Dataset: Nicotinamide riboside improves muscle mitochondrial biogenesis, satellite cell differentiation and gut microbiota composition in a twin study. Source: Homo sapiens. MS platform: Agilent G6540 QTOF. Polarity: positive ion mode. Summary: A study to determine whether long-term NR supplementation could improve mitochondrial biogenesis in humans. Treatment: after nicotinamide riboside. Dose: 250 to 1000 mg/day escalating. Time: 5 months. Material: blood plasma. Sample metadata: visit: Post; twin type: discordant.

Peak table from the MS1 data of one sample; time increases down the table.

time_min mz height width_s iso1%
5.43 163.060 5.3e2 13 -
5.43 472.170 5.0e2 12 -
5.43 377.320 4.7e2 2 -
5.43 392.105 4.6e2 12 -
5.43 363.308 4.4e2 9 -
5.43 360.123 4.0e2 4 -
5.44 309.227 5.1e2 12 -
5.44 148.096 4.9e2 10 -
5.44 384.347 4.4e2 10 -
5.44 497.420 3.7e2 12 -
5.45 413.266 1.7e3 21 35
5.45 388.356 5.6e2 8 -
5.45 105.074 4.4e2 20 -
5.45 209.136 4.3e2 5 -
5.45 206.060 3.8e2 7 -
5.46 501.199 1.6e3 18 -
5.46 227.174 8.6e2 20 -
5.46 188.102 5.7e2 3 -
5.46 134.967 4.1e2 9 -
5.46 312.364 4.0e2 4 -
5.47 222.113 1.1e3 19 -
5.47 223.154 6.9e2 14 -
5.47 334.137 6.6e2 5 -
5.47 407.335 4.1e2 16 -
5.48 391.103 1.7e3 9 -
5.48 512.415 1.2e3 53 -
5.48 152.072 9.2e2 4 -
5.48 199.128 9.0e2 18 -
5.48 450.321 5.4e2 16 -
5.49 413.084 1.4e3 15 -
5.49 266.173 9.6e2 21 -
5.49 145.097 6.8e2 12 -
5.49 210.162 5.5e2 4 -
5.49 145.050 4.7e2 13 -
5.49 394.164 4.5e2 20 -
5.49 409.371 4.3e2 45 -
5.49 139.051 3.7e2 8 -
5.49 289.071 3.7e2 4 -
5.50 180.087 1.9e3 12 -
5.50 376.303 7.7e2 6 -
5.50 145.100 4.7e2 4 -
5.50 114.066 3.8e2 4 -
5.51 502.201 6.3e2 9 -
5.51 541.451 5.3e2 7 -
5.51 360.128 5.1e2 7 -
5.51 295.212 4.8e2 5 -
5.51 865.502 4.7e2 9 -
5.52 361.327 1.9e3 18 21
5.52 145.985 6.8e2 10 -
5.52 429.050 5.5e2 9 -
5.52 196.125 5.0e2 10 -
5.52 457.162 4.3e2 17 -
5.53 518.239 2.0e3 3 -
5.53 221.026 1.8e3 12 -
5.53 276.144 8.5e2 2 -
5.53 367.142 7.2e2 11 -
5.53 265.023 5.2e2 12 -
5.53 559.518 4.7e2 5 -
5.54 161.092 9.4e2 6 -
5.54 439.382 8.4e2 30 -
5.54 111.055 4.6e2 5 -
5.55 82.945 7.0e2 21 -
5.55 266.222 6.3e2 9 -
5.55 453.398 6.3e2 8 -
5.55 386.123 5.2e2 4 -
5.55 156.113 4.5e2 9 -
5.56 173.129 1.5e3 4 -
5.56 251.185 6.1e2 7 -
5.57 199.131 1.0e3 5 -
5.57 237.169 9.1e2 9 -
5.58 56.049 1.0e3 17 -
5.58 537.537 6.9e2 5 -
5.58 469.391 4.3e2 12 -
5.59 463.978 9.4e2 3 -
5.59 239.146 7.3e2 4 -
5.59 670.274 5.1e2 7 -
5.60 420.015 2.3e3 2 -
5.60 398.034 2.2e3 2 -
5.60 212.103 2.1e3 2 -
5.60 316.983 1.9e3 3 -
5.60 295.001 1.8e3 3 -
5.60 148.004 1.5e3 3 -
5.60 441.997 1.4e3 2 -
5.60 239.150 7.0e2 5 -
5.60 272.230 6.5e2 7 -
5.60 208.132 6.1e2 20 -
5.60 115.086 4.3e2 13 -
5.61 278.123 9.0e2 3 -
5.61 392.290 4.1e2 4 -
5.62 213.137 3.8e2 9 -
5.63 157.134 4.5e2 13 -
5.63 126.110 4.0e2 5 -
5.64 708.500 4.6e2 4 -
5.64 378.326 4.5e2 10 -
5.64 784.526 4.0e2 7 -
5.65 173.078 9.2e2 5 -
5.66 145.076 4.6e2 4 -
5.67 199.129 1.9e3 4 -
5.67 294.940 1.4e3 3 -
5.67 90.976 1.4e3 4 -
